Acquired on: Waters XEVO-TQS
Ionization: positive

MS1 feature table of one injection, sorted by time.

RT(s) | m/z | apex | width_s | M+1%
582 | 118.817 | 1.4e6 | 38 | -
582 | 145.259 | 1.3e6 | 54 | -
582 | 223.044 | 1.1e6 | 13 | -
582 | 363.050 | 1.1e6 | 19 | -
585 | 119.137 | 3.0e6 | 63 | -
585 | 304.732 | 1.4e6 | 25 | -
585 | 129.061 | 1.2e6 | 19 | -
588 | 337.252 | 1.5e6 | 66 | -
588 | 336.804 | 1.5e6 | 60 | -
588 | 207.936 | 1.4e6 | 41 | -
588 | 368.044 | 1.4e6 | 35 | -
588 | 337.316 | 1.1e6 | 54 | -
588 | 431.930 | 1.1e6 | 38 | -
588 | 393.073 | 1.1e6 | 28 | -
592 | 358.761 | 1.4e6 | 35 | -
592 | 166.514 | 1.1e6 | 35 | -
592 | 146.987 | 1.1e6 | 35 | -
592 | 348.967 | 1.1e6 | 32 | -
595 | 421.816 | 1.7e6 | 28 | -
598 | 278.613 | 2.3e6 | 190 | -
598 | 361.450 | 1.8e6 | 32 | -
598 | 122.018 | 1.3e6 | 25 | -
598 | 222.788 | 1.3e6 | 41 | -
601 | 349.031 | 2.0e6 | 101 | -
601 | 368.300 | 1.4e6 | 85 | -
604 | 368.556 | 1.9e6 | 32 | -
604 | 336.868 | 1.4e6 | 51 | -
604 | 119.842 | 1.0e6 | 25 | -
607 | 333.603 | 3.0e6 | 25 | -
607 | 394.738 | 1.7e6 | 38 | -
607 | 331.683 | 1.5e6 | 32 | -
607 | 354.152 | 1.5e6 | 22 | -
607 | 336.740 | 1.4e6 | 32 | -
607 | 104.860 | 1.3e6 | 25 | -
611 | 268.946 | 1.2e6 | 25 | -
611 | 476.547 | 1.2e6 | 13 | -
614 | 124.387 | 1.5e6 | 38 | -
614 | 305.500 | 1.2e6 | 22 | -
614 | 167.474 | 1.2e6 | 41 | -
614 | 348.839 | 9.9e5 | 63 | -
617 | 182.968 | 1.1e6 | 25 | -
617 | 162.353 | 1.1e6 | 28 | -
620 | 368.492 | 1.4e6 | 41 | -
623 | 199.293 | 1.8e6 | 41 | -
623 | 394.994 | 1.8e6 | 41 | -
623 | 138.921 | 7.8e5 | 16 | -
626 | 395.378 | 1.7e6 | 73 | -
626 | 333.731 | 1.5e6 | 32 | -
630 | 520.138 | 1.7e6 | 35 | -
630 | 422.328 | 1.5e6 | 73 | -
633 | 305.372 | 1.7e6 | 98 | -
633 | 182.327 | 1.7e6 | 35 | -
633 | 421.944 | 1.5e6 | 70 | -
633 | 198.589 | 1.4e6 | 28 | -
633 | 368.108 | 1.3e6 | 35 | -
633 | 368.428 | 1.3e6 | 32 | -
633 | 206.591 | 1.2e6 | 22 | -
636 | 304.796 | 2.2e6 | 104 | -
636 | 359.146 | 1.6e6 | 133 | -
636 | 475.906 | 9.9e5 | 38 | -
639 | 304.220 | 3.5e6 | 89 | -
639 | 183.800 | 1.3e6 | 44 | -
639 | 269.970 | 1.2e6 | 22 | -
639 | 564.050 | 1.2e6 | 16 | -
639 | 421.816 | 1.2e6 | 32 | -
639 | 367.916 | 1.1e6 | 19 | -
642 | 267.922 | 1.7e6 | 41 | -
642 | 422.136 | 1.6e6 | 92 | -
642 | 158.255 | 1.2e6 | 38 | -
642 | 525.003 | 9.5e5 | 35 | -
645 | 337.188 | 1.8e6 | 60 | -
645 | 168.307 | 1.4e6 | 41 | -
645 | 181.687 | 1.4e6 | 44 | -
645 | 368.492 | 1.4e6 | 41 | -
645 | 119.265 | 1.3e6 | 38 | -
645 | 422.200 | 1.1e6 | 25 | -
645 | 118.817 | 1.0e6 | 19 | -
649 | 422.264 | 2.2e6 | 63 | -
649 | 121.826 | 1.0e6 | 28 | -
649 | 124.771 | 1.0e6 | 25 | -
649 | 349.095 | 9.0e5 | 22 | -
652 | 395.122 | 1.6e6 | 35 | -
652 | 395.314 | 1.3e6 | 79 | -
652 | 394.802 | 1.2e6 | 38 | -
655 | 395.058 | 1.5e6 | 70 | -
655 | 305.564 | 9.9e5 | 22 | -
658 | 358.761 | 2.3e6 | 47 | -
658 | 304.924 | 1.8e6 | 60 | -
658 | 337.060 | 1.6e6 | 22 | -
658 | 394.738 | 1.5e6 | 28 | -
658 | 564.114 | 9.0e5 | 28 | -
661 | 394.930 | 1.8e6 | 111 | -
661 | 166.706 | 1.6e6 | 82 | -
661 | 125.028 | 1.6e6 | 70 | -
661 | 166.642 | 1.5e6 | 35 | -
661 | 208.832 | 1.4e6 | 51 | -
661 | 432.314 | 1.1e6 | 28 | -
661 | 142.250 | 8.9e5 | 19 | -
664 | 198.717 | 1.6e6 | 19 | -
664 | 305.500 | 1.4e6 | 44 | -
664 | 204.543 | 1.4e6 | 57 | -
664 | 520.138 | 1.0e6 | 47 | -
664 | 393.009 | 1.0e6 | 19 | -
668 | 142.122 | 2.5e6 | 19 | -
668 | 368.300 | 1.5e6 | 35 | -
668 | 124.900 | 1.3e6 | 22 | -
668 | 353.896 | 1.1e6 | 22 | -
668 | 185.080 | 1.1e6 | 28 | -
668 | 475.778 | 1.1e6 | 25 | -
671 | 361.386 | 2.9e6 | 16 | -
671 | 358.633 | 1.6e6 | 117 | -
671 | 118.945 | 1.5e6 | 32 | -
671 | 209.088 | 1.5e6 | 51 | -
671 | 125.092 | 1.5e6 | 92 | -
671 | 331.683 | 1.4e6 | 41 | -
671 | 200.958 | 1.3e6 | 19 | -
671 | 185.016 | 1.2e6 | 25 | -
671 | 550.352 | 8.1e5 | 22 | -
674 | 166.834 | 2.0e6 | 120 | -
674 | 421.624 | 1.8e6 | 13 | -
674 | 119.265 | 1.5e6 | 44 | -
674 | 336.996 | 1.5e6 | 108 | -
674 | 162.353 | 1.3e6 | 22 | -
674 | 520.267 | 1.2e6 | 32 | -
677 | 164.658 | 3.1e6 | 104 | -
677 | 183.288 | 2.4e6 | 104 | -
677 | 183.032 | 2.4e6 | 130 | -
677 | 141.930 | 2.3e6 | 123 | -
677 | 721.319 | 1.8e6 | 146 | -
677 | 358.569 | 1.8e6 | 85 | -
677 | 166.770 | 1.7e6 | 158 | -
677 | 184.952 | 1.4e6 | 47 | -
677 | 185.144 | 1.3e6 | 32 | -
680 | 123.939 | 5.3e6 | 123 | -
680 | 165.298 | 3.9e6 | 54 | -
680 | 164.786 | 3.7e6 | 120 | -
680 | 183.864 | 2.3e6 | 51 | -
680 | 123.043 | 2.0e6 | 41 | -
680 | 141.610 | 1.8e6 | 85 | -
680 | 165.426 | 1.8e6 | 174 | -
680 | 125.220 | 1.5e6 | 28 | -
680 | 122.979 | 1.5e6 | 22 | -
680 | 157.999 | 1.4e6 | 47 | -
683 | 165.042 | 4.6e6 | 123 | -
683 | 165.170 | 4.3e6 | 79 | -
683 | 141.802 | 2.8e6 | 111 | -
683 | 142.186 | 2.4e6 | 85 | -
683 | 185.272 | 1.4e6 | 54 | -
683 | 120.034 | 1.3e6 | 44 | -
687 | 123.747 | 4.1e6 | 57 | -
687 | 183.160 | 2.7e6 | 47 | -
687 | 141.738 | 2.3e6 | 63 | -
687 | 361.194 | 2.2e6 | 92 | -
687 | 142.250 | 2.1e6 | 35 | -
687 | 125.284 | 2.0e6 | 25 | -
687 | 360.874 | 2.0e6 | 19 | -
687 | 184.056 | 1.8e6 | 108 | -
687 | 124.964 | 1.7e6 | 82 | -
687 | 721.255 | 1.4e6 | 22 | -
687 | 123.171 | 1.3e6 | 60 | -
687 | 157.679 | 1.3e6 | 25 | -
690 | 165.106 | 4.8e6 | 89 | -
690 | 164.978 | 4.4e6 | 98 | -
690 | 182.968 | 2.9e6 | 57 | -
690 | 164.593 | 2.6e6 | 120 | -
690 | 165.362 | 2.0e6 | 108 | -
690 | 141.866 | 1.9e6 | 158 | -
690 | 183.736 | 1.9e6 | 41 | -
690 | 184.888 | 1.8e6 | 44 | -
690 | 361.258 | 1.8e6 | 89 | -
690 | 421.752 | 1.6e6 | 60 | -
690 | 205.311 | 1.6e6 | 139 | -
690 | 166.386 | 1.5e6 | 104 | -
690 | 371.116 | 1.4e6 | 28 | -
690 | 166.642 | 1.4e6 | 32 | -
690 | 184.184 | 1.4e6 | 142 | -
693 | 142.058 | 2.7e6 | 60 | -
693 | 181.687 | 1.8e6 | 35 | -
693 | 167.282 | 1.6e6 | 79 | -
693 | 564.050 | 1.6e6 | 22 | -
693 | 345.894 | 1.6e6 | 22 | -
693 | 361.322 | 1.5e6 | 38 | -
693 | 422.136 | 1.5e6 | 35 | -
693 | 147.115 | 1.3e6 | 41 | -
693 | 157.871 | 1.3e6 | 41 | -
693 | 721.063 | 1.0e6 | 41 | -
693 | 336.868 | 1.0e6 | 54 | -
693 | 388.080 | 9.9e5 | 38 | -
693 | 223.301 | 9.8e5 | 19 | -
693 | 563.986 | 8.5e5 | 32 | -
696 | 123.811 | 4.6e6 | 152 | -
696 | 421.816 | 2.0e6 | 38 | -
696 | 267.922 | 1.5e6 | 38 | -
696 | 278.549 | 1.3e6 | 95 | -
696 | 167.474 | 1.2e6 | 38 | -
696 | 166.578 | 1.2e6 | 57 | -
699 | 124.195 | 5.5e6 | 155 | -
699 | 164.914 | 5.2e6 | 85 | -
699 | 164.850 | 4.8e6 | 85 | -
699 | 165.234 | 4.2e6 | 117 | -
699 | 166.706 | 1.8e6 | 38 | -
699 | 198.653 | 1.7e6 | 60 | -
699 | 208.896 | 1.6e6 | 25 | -
699 | 147.051 | 1.6e6 | 28 | -
699 | 395.378 | 1.5e6 | 54 | -
699 | 475.906 | 9.7e5 | 25 | -
702 | 394.802 | 1.6e6 | 95 | -
702 | 119.073 | 1.4e6 | 35 | -
702 | 368.172 | 1.2e6 | 28 | -
702 | 550.416 | 1.2e6 | 28 | -
702 | 336.932 | 1.2e6 | 16 | -
702 | 370.988 | 1.1e6 | 22 | -
706 | 394.994 | 1.4e6 | 63 | -
706 | 359.210 | 1.2e6 | 142 | -
706 | 146.923 | 1.2e6 | 25 | -
706 | 157.935 | 1.2e6 | 47 | -
706 | 158.127 | 1.0e6 | 25 | -
709 | 183.416 | 2.1e6 | 63 | -
709 | 123.555 | 2.0e6 | 92 | -
709 | 184.120 | 1.9e6 | 92 | -
709 | 305.436 | 1.6e6 | 76 | -
709 | 133.223 | 1.5e6 | 22 | -
712 | 124.003 | 5.3e6 | 57 | -
712 | 123.683 | 3.4e6 | 98 | -
712 | 361.002 | 2.4e6 | 133 | -
712 | 304.732 | 1.6e6 | 142 | -
715 | 183.096 | 3.0e6 | 104 | -
715 | 368.044 | 1.7e6 | 25 | -
715 | 354.152 | 1.6e6 | 28 | -
715 | 331.683 | 1.4e6 | 32 | -
715 | 142.314 | 1.3e6 | 66 | -
718 | 182.904 | 3.1e6 | 60 | -
718 | 182.648 | 2.4e6 | 76 | -
718 | 422.136 | 1.7e6 | 51 | -
718 | 141.674 | 1.6e6 | 85 | -
718 | 164.529 | 1.5e6 | 63 | -
718 | 269.714 | 1.4e6 | 28 | -
718 | 371.244 | 1.3e6 | 73 | -
718 | 207.167 | 1.2e6 | 28 | -
718 | 185.016 | 9.6e5 | 32 | -
721 | 164.722 | 4.1e6 | 104 | -
721 | 183.224 | 2.6e6 | 60 | -
721 | 141.994 | 2.4e6 | 76 | -
721 | 125.156 | 2.0e6 | 146 | -
721 | 304.924 | 2.0e6 | 54 | -
721 | 158.063 | 1.8e6 | 136 | -
721 | 360.874 | 1.8e6 | 47 | -
721 | 183.800 | 1.4e6 | 66 | -
721 | 268.178 | 1.4e6 | 35 | -
721 | 721.191 | 9.8e5 | 22 | -
724 | 198.845 | 2.3e6 | 95 | -
724 | 358.953 | 1.9e6 | 212 | -
724 | 183.928 | 1.8e6 | 127 | -
724 | 206.719 | 1.6e6 | 76 | -
724 | 181.687 | 1.2e6 | 41 | -
728 | 158.191 | 2.1e6 | 32 | -
728 | 564.114 | 2.1e6 | 19 | -
728 | 183.992 | 1.7e6 | 111 | -
728 | 183.864 | 1.5e6 | 79 | -
728 | 161.520 | 1.4e6 | 70 | -
728 | 270.098 | 9.0e5 | 16 | -
728 | 123.107 | 8.9e5 | 28 | -
731 | 336.740 | 2.5e6 | 16 | -
731 | 269.970 | 2.0e6 | 25 | -
731 | 305.308 | 1.8e6 | 76 | -
731 | 395.058 | 1.6e6 | 51 | -
731 | 349.031 | 1.5e6 | 41 | -
731 | 721.255 | 1.3e6 | 25 | -
731 | 142.250 | 1.3e6 | 73 | -
734 | 304.668 | 1.6e6 | 127 | -
734 | 181.751 | 1.5e6 | 38 | -
734 | 182.263 | 1.4e6 | 22 | -
734 | 121.890 | 9.9e5 | 25 | -
737 | 206.783 | 1.7e6 | 22 | -
737 | 303.772 | 1.7e6 | 282 | -
737 | 146.987 | 1.4e6 | 22 | -
737 | 119.970 | 1.3e6 | 22 | -
737 | 359.210 | 1.1e6 | 25 | -
740 | 337.252 | 1.9e6 | 28 | -
740 | 207.103 | 1.6e6 | 117 | -
740 | 564.050 | 1.4e6 | 25 | -
743 | 360.746 | 1.7e6 | 73 | -
743 | 158.127 | 1.6e6 | 32 | -
743 | 269.906 | 1.3e6 | 28 | -
743 | 124.900 | 1.2e6 | 60 | -
743 | 125.220 | 1.1e6 | 44 | -
743 | 267.922 | 9.8e5 | 28 | -
747 | 182.840 | 2.9e6 | 111 | -
747 | 304.988 | 1.9e6 | 123 | -
747 | 119.009 | 1.5e6 | 47 | -
747 | 157.807 | 1.3e6 | 117 | -
747 | 721.191 | 1.2e6 | 35 | -
747 | 354.408 | 1.2e6 | 32 | -
750 | 422.328 | 1.9e6 | 41 | -
750 | 119.137 | 1.8e6 | 35 | -
750 | 360.938 | 1.8e6 | 82 | -
750 | 147.179 | 1.4e6 | 47 | -
750 | 267.730 | 1.3e6 | 41 | -
750 | 721.447 | 9.7e5 | 16 | -
753 | 337.316 | 2.0e6 | 38 | -
753 | 124.835 | 1.4e6 | 127 | -
753 | 267.986 | 1.3e6 | 13 | -
753 | 520.202 | 1.1e6 | 57 | -
753 | 368.300 | 1.0e6 | 16 | -
756 | 394.994 | 2.0e6 | 63 | -
756 | 371.308 | 1.8e6 | 28 | -
756 | 183.352 | 1.6e6 | 127 | -
756 | 206.911 | 1.5e6 | 35 | -
756 | 119.265 | 1.4e6 | 25 | -
756 | 158.255 | 1.1e6 | 32 | -
756 | 124.771 | 9.3e5 | 19 | -
756 | 222.916 | 8.0e5 | 32 | -
759 | 422.392 | 1.4e6 | 60 | -
759 | 209.216 | 1.3e6 | 32 | -
759 | 564.434 | 1.2e6 | 25 | -
759 | 371.116 | 1.1e6 | 28 | -
762 | 165.618 | 3.9e6 | 13 | -
762 | 337.188 | 1.9e6 | 117 | -
762 | 157.935 | 1.7e6 | 66 | -
762 | 141.674 | 1.6e6 | 32 | -
762 | 395.250 | 1.4e6 | 70 | -
762 | 185.080 | 1.3e6 | 25 | -
762 | 361.194 | 1.2e6 | 44 | -
762 | 267.794 | 9.1e5 | 25 | -
766 | 118.817 | 1.4e6 | 44 | -
766 | 164.401 | 1.3e6 | 38 | -
766 | 125.348 | 1.2e6 | 25 | -
766 | 367.852 | 1.2e6 | 28 | -
766 | 367.980 | 1.2e6 | 32 | -
766 | 563.858 | 1.2e6 | 38 | -
769 | 394.930 | 2.4e6 | 95 | -
769 | 124.451 | 1.1e6 | 35 | -
772 | 181.815 | 1.6e6 | 44 | -
772 | 166.642 | 1.4e6 | 60 | -
772 | 361.386 | 1.4e6 | 28 | -
772 | 354.088 | 1.3e6 | 44 | -
775 | 207.167 | 1.3e6 | 41 | -
775 | 268.178 | 9.1e5 | 19 | -
778 | 393.137 | 1.6e6 | 19 | -
778 | 395.378 | 1.5e6 | 38 | -
778 | 360.746 | 1.3e6 | 35 | -
778 | 476.034 | 1.0e6 | 57 | -
778 | 432.122 | 1.0e6 | 28 | -
781 | 422.008 | 1.6e6 | 76 | -
781 | 360.874 | 1.6e6 | 51 | -
781 | 358.569 | 1.6e6 | 51 | -
781 | 336.676 | 1.3e6 | 28 | -
781 | 199.357 | 1.3e6 | 32 | -
781 | 118.753 | 1.1e6 | 25 | -
785 | 167.154 | 1.3e6 | 19 | -
785 | 166.706 | 1.2e6 | 19 | -
785 | 200.894 | 8.4e5 | 19 | -
788 | 144.555 | 2.1e6 | 54 | -
788 | 167.282 | 1.4e6 | 51 | -
788 | 183.928 | 1.4e6 | 38 | -
788 | 349.095 | 1.2e6 | 25 | -
788 | 476.162 | 1.1e6 | 35 | -
791 | 182.776 | 3.8e6 | 13 | -
791 | 359.786 | 1.8e6 | 165 | -
791 | 145.259 | 1.6e6 | 117 | -
791 | 337.252 | 1.6e6 | 22 | -
791 | 182.327 | 1.4e6 | 38 | -
791 | 336.996 | 1.1e6 | 28 | -
791 | 721.127 | 1.1e6 | 57 | -
794 | 305.180 | 1.7e6 | 54 | -
794 | 117.537 | 1.7e6 | 35 | -
794 | 184.248 | 1.5e6 | 32 | -
794 | 125.092 | 1.5e6 | 35 | -
794 | 124.771 | 1.4e6 | 35 | -
794 | 336.740 | 1.3e6 | 28 | -
794 | 157.615 | 1.2e6 | 19 | -
797 | 161.649 | 2.9e6 | 25 | -
797 | 394.866 | 1.7e6 | 180 | -
797 | 348.967 | 1.7e6 | 73 | -
797 | 124.835 | 1.6e6 | 22 | -
797 | 422.392 | 1.6e6 | 28 | -
797 | 336.804 | 1.5e6 | 28 | -
797 | 278.549 | 1.4e6 | 32 | -
797 | 358.505 | 1.2e6 | 47 | -
800 | 181.751 | 2.0e6 | 44 | -
800 | 146.923 | 1.4e6 | 51 | -
800 | 141.802 | 1.3e6 | 22 | -
800 | 157.743 | 1.1e6 | 35 | -
804 | 520.331 | 1.3e6 | 41 | -
804 | 267.922 | 1.2e6 | 35 | -
804 | 158.191 | 1.2e6 | 63 | -
804 | 520.394 | 1.1e6 | 19 | -
804 | 720.999 | 9.8e5 | 28 | -
807 | 422.072 | 1.9e6 | 193 | -
807 | 181.815 | 1.5e6 | 38 | -
807 | 267.858 | 1.5e6 | 32 | -
810 | 367.980 | 1.4e6 | 54 | -
810 | 183.800 | 1.3e6 | 57 | -
810 | 421.944 | 1.3e6 | 73 | -
810 | 182.135 | 1.3e6 | 51 | -
810 | 119.137 | 1.1e6 | 32 | -
810 | 394.674 | 9.9e5 | 35 | -
813 | 721.255 | 1.1e6 | 38 | -
813 | 125.220 | 1.1e6 | 19 | -
813 | 181.687 | 1.1e6 | 19 | -
